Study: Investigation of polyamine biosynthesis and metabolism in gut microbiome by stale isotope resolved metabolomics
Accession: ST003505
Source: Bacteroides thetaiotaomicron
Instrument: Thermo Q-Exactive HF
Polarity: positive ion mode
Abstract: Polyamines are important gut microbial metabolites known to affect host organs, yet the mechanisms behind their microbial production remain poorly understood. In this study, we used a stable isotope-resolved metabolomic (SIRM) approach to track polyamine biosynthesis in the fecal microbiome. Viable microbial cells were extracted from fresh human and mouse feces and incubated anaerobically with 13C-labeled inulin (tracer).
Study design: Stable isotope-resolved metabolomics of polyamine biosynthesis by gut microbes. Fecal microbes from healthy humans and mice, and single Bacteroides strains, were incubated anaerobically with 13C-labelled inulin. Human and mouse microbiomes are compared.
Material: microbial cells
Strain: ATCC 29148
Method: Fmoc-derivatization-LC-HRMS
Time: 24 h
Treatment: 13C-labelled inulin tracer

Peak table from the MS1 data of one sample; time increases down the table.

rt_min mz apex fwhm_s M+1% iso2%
1.02 774.9873 1.5e6 4 - -
1.02 415.0465 1.4e6 5 - -
1.02 844.0092 1.2e6 5 - -
1.02 271.1141 9.1e5 14 - -
1.02 434.1892 8.1e5 9 - -
1.02 160.1137 7.4e5 3 - -
1.03 502.0034 5.4e6 6 18 -
1.03 123.0555 4.1e6 11 11 -
1.03 230.1752 1.7e6 12 - -
1.03 159.9880 1.3e6 8 - -
1.03 380.9684 9.9e5 6 - -
1.03 145.0295 9.6e5 6 - -
1.03 207.0742 9.5e5 9 - -
1.03 454.0574 8.1e5 4 - -
1.05 639.0121 7.0e6 5 23 -
1.05 776.0214 3.9e6 6 32 -
1.05 312.9810 2.2e6 10 - -
1.05 150.0584 2.0e6 12 - -
1.05 138.0914 1.9e6 12 - -
1.05 256.1769 1.5e6 10 - -
1.05 298.0269 1.2e6 10 - -
1.05 317.9996 8.4e5 8 - -
1.06 708.0338 7.8e6 7 25 8
1.06 124.0396 6.3e6 13 - -
1.06 845.0430 5.5e6 7 30 -
1.06 311.0227 4.2e6 9 - -
1.06 412.0341 3.9e6 9 17 -
1.06 484.0681 3.8e6 9 23 -
1.06 273.1322 2.6e6 10 - -
1.06 347.0590 2.3e6 8 - -
1.06 585.0404 1.9e6 6 - -
1.06 449.9899 1.7e6 9 - -
1.06 160.9955 1.7e6 10 - -
1.06 722.0490 1.7e6 6 - -
1.06 448.0316 1.5e6 9 - -
1.06 913.0303 1.0e6 8 - -
1.06 435.0363 1.0e6 6 - -
1.06 524.0821 9.9e5 9 - -
1.06 164.0933 9.7e5 12 - -
1.06 331.7067 9.7e5 15 - -
1.06 411.2604 8.7e5 10 - -
1.06 323.1115 8.3e5 11 - -
1.06 262.0976 7.4e5 13 - -
1.06 306.9626 7.4e5 6 - -
1.07 249.0612 2.5e6 12 - -
1.07 265.1161 2.3e6 12 - -
1.07 283.1053 2.2e6 9 - -
1.07 358.0986 2.2e6 7 - -
1.07 621.0770 2.1e6 8 26 -
1.07 313.7986 1.6e6 6 - -
1.07 660.0878 1.5e6 8 - -
1.07 586.9992 1.3e6 7 - -
1.07 344.0829 1.0e6 5 - -
1.07 249.1225 8.5e5 19 - -
1.07 191.9461 8.0e5 5 - -
1.07 327.1978 7.6e5 11 - -
1.08 275.0251 3.1e6 7 - -
1.08 257.1801 1.7e6 9 - -
1.08 758.0856 1.7e6 8 - -
1.08 389.2538 1.4e6 10 - -
1.08 427.2658 1.3e6 11 - -
1.08 184.0581 9.1e5 12 - -
1.08 113.0576 8.9e5 6 - -
1.08 152.0569 8.6e5 19 - -
1.08 350.2059 8.3e5 8 - -
1.08 237.1218 7.6e5 12 - -
1.08 797.0962 7.6e5 7 - -
1.09 221.0906 3.1e6 15 - -
1.09 401.1414 2.5e6 8 - -
1.09 159.0089 2.2e6 12 - -
1.09 299.1003 1.7e6 12 - -
1.09 168.0632 1.5e6 9 - -
1.09 154.0476 1.2e6 9 - -
1.09 436.0205 1.2e6 8 - -
1.09 304.1929 1.0e6 11 - -
1.09 295.5301 1.0e6 13 - -
1.09 257.0453 8.0e5 6 - -
1.09 308.6961 7.9e5 6 - -
1.10 320.7002 4.7e6 11 41 -
1.10 292.1923 4.2e6 10 35 -
1.10 523.0791 3.5e6 8 - -
1.10 249.0847 3.3e6 13 - -
1.10 313.5984 2.4e6 11 - -
1.10 373.1096 1.8e6 10 - -
1.10 368.2333 1.8e6 11 - -
1.10 557.9907 1.5e6 7 - -
1.10 240.1344 1.5e6 10 - -
1.10 288.1489 1.4e6 12 - -
1.10 251.1005 1.4e6 9 - -
1.10 290.9910 1.3e6 14 - -
1.10 280.1858 1.2e6 12 - -
1.10 180.0883 1.1e6 14 - -
1.10 151.1231 1.1e6 11 - -
1.10 495.1076 1.1e6 8 - -
1.10 439.2918 9.5e5 10 - -
1.10 358.2179 8.7e5 13 - -
1.10 165.1388 8.4e5 8 - -
1.10 402.1249 8.2e5 7 - -
1.10 370.2343 7.7e5 7 - -
1.10 226.1187 7.6e5 11 - -
1.10 441.7884 7.4e5 9 - -
1.11 360.1919 6.6e6 11 - -
1.11 234.0850 6.6e6 12 10 -
1.11 300.1991 6.1e6 10 39 -
1.11 333.1577 5.6e6 11 - -
1.11 387.1250 5.0e6 9 16 -
1.11 421.1094 5.0e6 9 21 -
1.11 371.0939 4.5e6 10 18 -
1.11 209.1261 4.5e6 13 - -
1.11 347.1733 4.2e6 11 19 -
1.11 236.1007 3.3e6 12 - -
1.11 285.1211 3.1e6 9 - -
1.11 139.0867 3.1e6 16 - -
1.11 231.1129 2.9e6 9 - -
1.11 131.0493 2.8e6 12 - -
1.11 435.1253 2.7e6 9 - -
1.11 144.0809 2.7e6 13 - -
1.11 356.1370 2.5e6 16 30 -
1.11 314.1964 2.4e6 10 33 -
1.11 378.2025 2.3e6 12 - -
1.11 272.1858 2.1e6 11 - -
1.11 437.2361 1.7e6 9 - -
1.11 286.1763 1.7e6 10 - -
1.11 187.1443 1.6e6 13 - -
1.11 309.1819 1.6e6 10 - -
1.11 267.0776 1.6e6 13 - -
1.11 364.1872 1.6e6 12 - -
1.11 281.1858 1.5e6 4 - -
1.11 420.1143 1.4e6 9 - -
1.11 356.7105 1.4e6 9 - -
1.11 180.9907 1.4e6 11 - -
1.11 380.8857 1.4e6 10 - -
1.11 191.1544 1.3e6 9 - -
1.11 410.0914 1.2e6 9 - -
1.11 153.1024 1.2e6 16 - -
1.11 481.2622 1.2e6 9 - -
1.11 218.2116 1.1e6 10 - -
1.11 179.1544 1.1e6 10 - -
1.11 338.1941 1.1e6 9 - -
1.11 427.5991 1.1e6 7 - -
1.11 152.1072 1.1e6 9 - -
1.11 173.1074 1.1e6 11 - -
1.11 248.1008 9.6e5 13 - -
1.11 182.0815 9.4e5 16 - -
1.11 152.0682 8.7e5 11 - -
1.11 424.1072 8.1e5 5 - -
1.11 484.1820 8.0e5 9 - -
1.11 196.0946 7.9e5 17 - -
1.11 228.2323 7.9e5 13 - -
1.11 314.2072 7.8e5 5 - -
1.11 176.0295 7.8e5 10 - -
1.11 377.1787 7.6e5 8 - -
1.11 565.0082 7.4e5 14 - -
1.11 183.0743 7.4e5 11 - -
1.11 362.2077 7.4e5 9 - -
1.11 219.0718 7.4e5 7 - -
1.11 101.0602 7.4e5 19 - -
1.12 298.1164 7.7e6 11 18 -
1.12 113.0349 7.2e6 10 - -
1.12 86.0606 6.4e6 17 - -
1.12 215.1392 6.2e6 13 13 -
1.12 264.1320 6.2e6 10 13 -
1.12 332.8717 5.9e6 10 58 -
1.12 477.2710 5.3e6 12 34 -
1.12 294.8613 5.0e6 9 64 -
1.12 146.0601 4.4e6 13 - -
1.12 137.0459 3.9e6 20 - -
1.12 304.1770 3.7e6 11 21 -
1.12 212.1031 3.6e6 14 - -
1.12 195.1133 3.4e6 17 - -
1.12 116.0709 3.3e6 17 - -
1.12 530.2977 3.2e6 11 - -
1.12 328.2231 3.0e6 12 24 -
1.12 344.2070 3.0e6 10 - -
1.12 86.0970 2.6e6 14 - -
1.12 159.0918 2.5e6 11 - -
1.12 393.2097 2.2e6 9 - -
1.12 231.1705 2.2e6 9 - -
1.12 386.0701 2.2e6 9 - -
1.12 251.1374 2.0e6 10 - -
1.12 342.8751 2.0e6 6 56 -
1.12 130.1592 1.9e6 21 - -
1.12 248.2222 1.8e6 10 - -
1.12 342.2390 1.8e6 13 - -
1.12 326.2074 1.8e6 11 - -
1.12 125.0712 1.8e6 16 - -
1.12 261.1311 1.7e6 9 - -
1.12 164.1071 1.7e6 10 - -
1.12 370.0329 1.5e6 6 - -
1.12 213.1235 1.4e6 13 - -
1.12 252.1660 1.2e6 10 - -
1.12 356.9617 1.2e6 9 - -
1.12 245.1498 1.2e6 11 - -
1.12 187.1079 1.1e6 20 - -
1.12 265.0973 1.1e6 13 - -
1.12 252.0067 1.0e6 20 - -
1.12 552.2793 1.0e6 9 - -
1.12 386.0934 1.0e6 11 - -
1.12 372.2201 1.0e6 10 - -
1.12 465.2136 9.9e5 8 - -
1.12 245.1861 9.5e5 10 - -
1.12 192.0633 9.3e5 9 - -
1.12 400.1270 8.8e5 10 - -
1.12 427.9994 8.6e5 13 - -
1.12 481.0916 8.3e5 13 - -
1.12 273.0824 8.3e5 13 - -
1.12 169.0762 8.1e5 10 - -
1.12 243.1830 8.1e5 11 - -
1.12 247.1096 7.8e5 4 - -
1.12 382.1739 7.6e5 10 - -
1.12 256.8505 7.6e5 10 - -
1.12 465.2313 7.3e5 9 - -
1.13 357.2145 7.4e6 11 45 -
1.13 376.2233 5.8e6 11 23 -
1.13 185.0922 5.1e6 23 10 -
1.13 132.1021 5.1e6 13 - -
1.13 118.0654 4.4e6 10 - -
1.13 179.0856 4.2e6 14 - -
1.13 320.9511 3.6e6 12 - -
1.13 91.0548 2.1e6 13 - -
1.13 452.2256 2.1e6 10 33 -
1.13 290.7916 2.0e6 5 - -
1.13 328.2026 1.8e6 9 - -
1.13 386.1300 1.8e6 9 - -
1.13 305.1575 1.7e6 9 - -
1.13 211.1329 1.4e6 10 - -
1.13 183.1130 1.4e6 16 - -
1.13 545.0111 1.4e6 20 - -
1.13 253.1161 1.3e6 11 - -
1.13 470.1665 1.2e6 10 - -
1.13 518.2590 1.1e6 9 - -
1.13 589.2341 1.1e6 9 - -
1.13 183.0918 1.0e6 10 - -
1.13 328.4537 9.8e5 13 - -
1.13 266.1822 9.8e5 6 - -
1.13 239.1004 9.6e5 10 - -
1.13 283.1266 9.5e5 10 - -
1.13 363.2376 9.3e5 10 - -
1.13 263.6843 8.3e5 13 - -
1.13 202.1438 8.1e5 10 - -
1.13 301.1160 8.0e5 9 - -
1.13 510.2116 7.5e5 8 - -
1.13 574.2616 7.5e5 7 - -
1.14 197.0897 2.8e6 10 - -
1.14 292.4432 2.2e6 14 - -
1.14 149.0599 1.8e6 13 - -
1.14 302.1504 1.5e6 11 - -
1.14 362.9869 1.4e6 6 - -
1.14 217.1046 1.3e6 9 - -
1.14 212.0895 1.3e6 11 - -
1.14 132.0810 1.1e6 14 - -
1.14 137.1074 1.0e6 15 - -
1.14 465.2673 9.9e5 7 - -
1.14 330.2024 9.0e5 10 - -
1.14 178.0789 8.6e5 9 - -
1.14 254.1003 7.7e5 8 - -
1.15 279.1341 4.7e6 13 - -
1.15 379.1484 2.9e6 12 - -
1.15 127.0504 2.9e6 21 - -
1.15 99.0446 2.4e6 28 - -
1.15 349.1833 2.2e6 10 - -
1.15 460.0157 2.1e6 35 - -
1.15 285.1346 2.0e6 8 - -
1.15 278.1858 1.8e6 12 - -
1.15 107.0496 1.6e6 14 - -
1.15 391.4949 1.4e6 7 - -
1.15 361.1954 1.3e6 11 - -
1.15 166.0781 1.3e6 11 - -
1.15 426.2023 1.2e6 11 - -
1.15 308.1217 1.1e6 7 - -
1.15 391.7457 1.1e6 10 - -
1.15 139.1231 1.1e6 10 - -
1.15 377.2147 9.5e5 5 - -
1.15 389.5884 9.4e5 12 - -
1.15 300.8499 9.1e5 11 - -
1.15 173.1287 9.0e5 13 - -
1.15 229.0643 8.8e5 11 - -
1.15 398.2051 8.8e5 10 - -
1.15 421.2410 8.6e5 14 - -
1.15 268.0728 7.5e5 11 - -
1.15 596.2692 7.4e5 8 - -
1.15 460.2543 7.3e5 12 - -
1.16 143.0816 4.2e6 18 - -
1.16 145.0496 3.3e6 18 - -
1.16 157.0973 3.1e6 18 - -
1.16 290.5910 2.2e6 9 - -
1.16 181.0974 1.9e6 18 - -
1.16 276.1345 1.8e6 13 - -
1.16 225.1235 1.3e6 16 - -
1.16 217.0974 1.1e6 13 - -
1.16 170.0602 1.1e6 7 - -
1.16 531.3007 1.1e6 9 - -
1.16 98.0606 1.0e6 17 - -
1.16 102.0918 1.0e6 16 - -
1.16 259.1079 9.5e5 17 - -
1.16 543.0527 8.2e5 14 - -
1.16 168.0934 7.8e5 7 - -
1.16 185.1286 7.8e6 18 - -
1.16 211.1079 3.9e6 18 - -
1.16 313.3973 1.8e6 12 - -
1.16 214.0510 1.2e6 11 - -
1.16 391.9966 1.2e6 7 - -
1.16 320.1610 9.0e5 10 - -
1.16 105.0703 8.9e5 11 - -
1.16 93.0704 8.1e5 15 - -
1.16 341.1861 8.1e5 11 - -
1.16 421.2050 8.0e5 12 - -
1.16 115.0505 7.9e5 14 - -
1.16 313.1819 7.7e5 12 - -
1.17 529.0373 7.8e6 21 - -
1.17 129.0661 2.7e6 24 - -
1.17 228.1345 2.3e6 16 - -
1.17 392.0282 2.0e6 14 - -
1.17 198.1319 1.9e6 17 - -
1.17 321.1311 1.9e6 10 - -
1.17 167.0815 1.4e6 14 - -
1.17 226.1051 1.2e6 9 - -
1.17 245.0917 1.2e6 15 - -
1.17 231.0742 1.2e6 9 - -
1.17 240.0844 1.1e6 10 - -
1.17 488.2295 9.7e5 13 - -
1.17 277.1184 9.7e5 16 - -
1.17 214.1187 8.2e5 14 - -
1.18 235.1080 1.8e6 18 - -
1.18 195.0766 1.3e6 19 - -
1.18 172.1162 1.0e6 19 - -
1.18 323.0068 7.8e5 20 - -
1.19 242.1500 1.1e6 16 - -
1.19 308.6959 9.0e5 5 - -
1.20 244.0495 1.1e6 16 - -
1.20 186.1319 8.6e5 14 - -
1.21 227.1391 6.7e6 19 13 -
1.21 201.1235 4.4e6 19 - -
1.21 262.1187 3.1e6 17 - -
1.21 114.0917 1.1e6 17 - -
1.21 209.0922 1.0e6 19 - -
1.21 230.0484 8.1e5 12 - -
1.21 120.0757 7.5e5 4 - -
1.22 113.0349 5.7e6 21 - -
1.22 229.1009 2.7e6 17 - -
1.22 195.0079 2.1e6 17 - -
1.22 530.0400 1.6e6 19 - -
1.22 236.0342 1.4e6 16 - -
1.22 579.0892 9.0e5 12 - -
1.22 84.0450 8.7e5 16 - -
1.22 263.1026 8.1e5 17 - -
1.23 130.0501 3.5e6 18 - -
1.23 243.1341 1.4e6 17 - -
1.23 127.0392 1.2e6 27 - -
1.24 296.0460 6.9e6 15 10 -
1.24 120.0239 4.6e6 5 - -
1.24 245.1286 3.6e6 16 16 -
1.24 345.0875 2.8e6 17 - -
1.24 130.0653 1.5e6 17 - -
1.24 258.1239 9.8e5 19 - -
1.25 219.1130 2.8e6 18 - -
1.25 230.0605 2.1e6 20 - -
1.25 227.1027 1.2e6 17 - -
1.25 409.0937 8.7e5 14 - -
1.25 256.0228 8.2e5 16 - -
1.26 102.0343 7.8e5 9 - -
1.27 276.0660 9.9e5 24 - -
1.28 273.0299 6.8e6 17 11 -
1.28 210.9802 1.9e6 26 - -
1.28 213.0184 1.7e6 22 - -
1.29 90.5264 2.8e6 8 - -
1.29 229.1185 2.0e6 18 - -
1.29 384.0619 9.1e5 14 - -
1.31 197.0409 8.4e5 25 - -
1.31 220.9713 7.6e5 21 - -
1.33 218.9744 1.2e6 24 - -
1.37 86.0606 2.6e6 15 - -
1.37 220.0568 9.4e5 17 - -
1.39 130.0081 5.3e6 11 - -
1.39 171.9921 9.2e5 30 - -
1.40 136.0619 1.5e6 14 - -
1.43 84.9603 1.4e6 9 - -
1.44 102.0135 4.9e6 11 - -
1.44 204.0085 4.4e6 24 - -
1.44 121.0651 2.1e6 15 - -
1.44 207.0446 1.8e6 28 - -
1.44 175.0279 1.1e6 26 - -
1.46 98.5125 1.3e6 18 - -
1.48 99.5316 2.8e6 18 - -
1.48 161.0390 1.1e6 29 - -
1.48 179.0496 9.3e5 26 - -
1.49 88.0237 8.1e5 13 - -
1.53 97.0081 1.5e6 9 - -
1.55 116.0345 6.8e6 4 - -
1.56 102.0135 6.5e6 8 - -
1.56 140.0683 1.1e6 24 - -
1.58 182.0683 1.7e6 112 - -
1.58 82.5377 1.3e6 15 - -
1.60 88.0237 9.3e5 6 - -
1.62 116.0346 6.2e6 5 - -
1.62 99.0445 1.3e6 6 - -
1.64 97.0081 2.0e6 7 - -
1.67 101.0795 1.7e6 40 - -
1.67 99.0445 1.7e6 5 - -
1.67 78.9977 1.6e6 19 - -
